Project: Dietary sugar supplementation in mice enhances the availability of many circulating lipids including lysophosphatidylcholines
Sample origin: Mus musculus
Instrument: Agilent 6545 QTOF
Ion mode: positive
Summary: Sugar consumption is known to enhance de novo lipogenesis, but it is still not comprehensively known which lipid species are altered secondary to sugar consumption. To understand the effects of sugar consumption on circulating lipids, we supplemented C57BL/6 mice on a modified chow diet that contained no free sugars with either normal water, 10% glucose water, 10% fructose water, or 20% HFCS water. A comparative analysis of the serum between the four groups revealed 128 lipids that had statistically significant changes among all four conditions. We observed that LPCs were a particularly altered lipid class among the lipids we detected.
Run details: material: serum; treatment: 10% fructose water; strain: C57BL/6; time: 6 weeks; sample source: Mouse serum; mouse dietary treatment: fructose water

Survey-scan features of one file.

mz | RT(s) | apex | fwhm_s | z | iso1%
484.8 | 192 | 3.5e2 | 5 | - | -
522.3 | 193 | 9.8e2 | 2 | - | -
528.9 | 193 | 7.3e2 | 79 | - | -
468.8 | 193 | 7.0e2 | 9 | - | -
969.7 | 193 | 6.2e2 | 9 | - | -
456.3 | 193 | 5.0e2 | 7 | - | -
472.3 | 193 | 3.6e2 | 3 | - | -
493.9 | 193 | 1.6e3 | 11 | - | -
924.6 | 193 | 1.4e3 | 9 | - | -
567.4 | 193 | 8.5e2 | 6 | 1 | 41
331.2 | 193 | 6.8e2 | 7 | - | -
1496.6 | 193 | 4.6e2 | 19 | - | -
832.5 | 194 | 4.9e2 | 15 | 1 | 53
570.3 | 194 | 4.1e2 | 5 | - | -
983.6 | 194 | 3.7e2 | 8 | - | -
455.8 | 194 | 1.2e3 | 10 | - | -
968.7 | 194 | 1.0e3 | 10 | - | -
455.3 | 195 | 2.2e3 | 10 | - | -
478.3 | 195 | 8.2e2 | 10 | - | -
472.3 | 195 | 5.4e2 | 10 | - | -
939.6 | 195 | 4.5e2 | 8 | - | -
592.3 | 195 | 4.1e2 | 8 | - | -
446.8 | 195 | 3.7e2 | 9 | - | -
471.8 | 195 | 1.5e3 | 10 | - | -
433.3 | 196 | 5.4e2 | 12 | - | -
447.3 | 196 | 3.4e2 | 7 | - | -
550.9 | 196 | 1.7e3 | 189 | - | -
925.7 | 196 | 8.6e2 | 10 | 1 | 38
440.9 | 197 | 4.8e2 | 21 | - | -
440.8 | 197 | 4.5e2 | 32 | - | -
462.8 | 197 | 3.5e2 | 7 | - | -
449.3 | 197 | 2.2e3 | 9 | - | -
881.6 | 197 | 9.1e2 | 10 | 1 | 32
788.5 | 198 | 4.1e2 | 12 | - | -
880.6 | 199 | 2.2e3 | 10 | - | -
495.3 | 199 | 1.2e3 | 8 | - | -
206.2 | 199 | 6.2e2 | 5 | - | -
535.3 | 199 | 4.3e2 | 5 | - | -
449.8 | 200 | 1.0e3 | 10 | - | -
450.3 | 200 | 3.6e2 | 3 | - | -
286.3 | 201 | 1.9e3 | 10 | 1 | 20
792.8 | 201 | 5.6e2 | 24 | - | -
258.3 | 201 | 4.6e2 | 10 | - | -
427.3 | 202 | 1.5e3 | 10 | - | -
427.8 | 202 | 8.3e2 | 9 | - | -
809.4 | 202 | 3.7e2 | 4 | - | -
242.9 | 203 | 4.2e2 | 17 | - | -
405.8 | 204 | 4.2e2 | 8 | - | -
470.3 | 205 | 5.3e2 | 9 | - | -
902.8 | 206 | 6.7e2 | 111 | - | -
405.3 | 206 | 7.7e2 | 9 | - | -
535.3 | 206 | 5.9e2 | 7 | - | -
535.8 | 206 | 3.5e2 | 5 | - | -
284.3 | 207 | 1.0e3 | 9 | - | -
750.5 | 207 | 5.6e2 | 10 | - | -
1320.7 | 207 | 4.6e2 | 116 | - | -
456.3 | 207 | 6.7e2 | 8 | - | -
716.5 | 207 | 4.0e2 | 9 | - | -
763.5 | 207 | 3.8e2 | 8 | - | -
398.3 | 208 | 9.7e2 | 12 | - | -
790.6 | 209 | 4.4e2 | 9 | - | -
214.9 | 209 | 3.5e2 | 11 | - | -
749.5 | 209 | 2.2e3 | 10 | - | -
386.2 | 209 | 5.4e2 | 7 | - | -
300.3 | 209 | 4.4e2 | 11 | - | -
200.2 | 210 | 3.7e2 | 7 | - | -
483.4 | 211 | 3.9e2 | 6 | - | -
1078.8 | 211 | 5.5e2 | 62 | - | -
1496.6 | 211 | 3.4e2 | 5 | - | -
748.8 | 213 | 1.3e3 | 44 | - | -
674.4 | 213 | 1.2e3 | 10 | - | -
253.2 | 213 | 6.8e2 | 17 | - | -
293.2 | 213 | 4.9e2 | 3 | - | -
655.4 | 214 | 3.9e2 | 6 | - | -
572.4 | 216 | 1.5e3 | 6 | - | -
547.2 | 216 | 3.4e2 | 3 | - | -
516.4 | 217 | 1.8e3 | 7 | - | -
296.3 | 217 | 1.0e3 | 9 | - | -
512.3 | 217 | 7.1e2 | 7 | - | -
526.3 | 218 | 1.2e3 | 7 | - | -
503.4 | 218 | 5.1e2 | 15 | - | -
766.3 | 218 | 7.1e2 | 7 | - | -
566.3 | 218 | 4.8e2 | 6 | - | -
502.4 | 219 | 1.6e3 | 11 | - | -
385.3 | 219 | 4.1e2 | 5 | - | -
590.3 | 220 | 1.7e3 | 6 | 1 | 37
550.3 | 220 | 3.7e2 | 6 | - | -
664.5 | 220 | 3.6e2 | 4 | - | -
567.3 | 220 | 3.4e2 | 11 | - | -
300.3 | 220 | 3.4e2 | 8 | - | -
571.3 | 221 | 2.1e3 | 9 | - | -
585.4 | 221 | 1.4e3 | 10 | 1 | 28
268.3 | 221 | 1.3e3 | 14 | - | -
286.3 | 221 | 9.1e2 | 10 | - | -
269.3 | 221 | 4.4e2 | 10 | - | -
618.5 | 222 | 6.9e2 | 4 | - | -
284.3 | 222 | 6.0e2 | 11 | - | -
185.1 | 222 | 4.4e2 | 10 | - | -
620.4 | 223 | 5.4e2 | 5 | - | -
442.4 | 223 | 5.9e2 | 10 | - | -
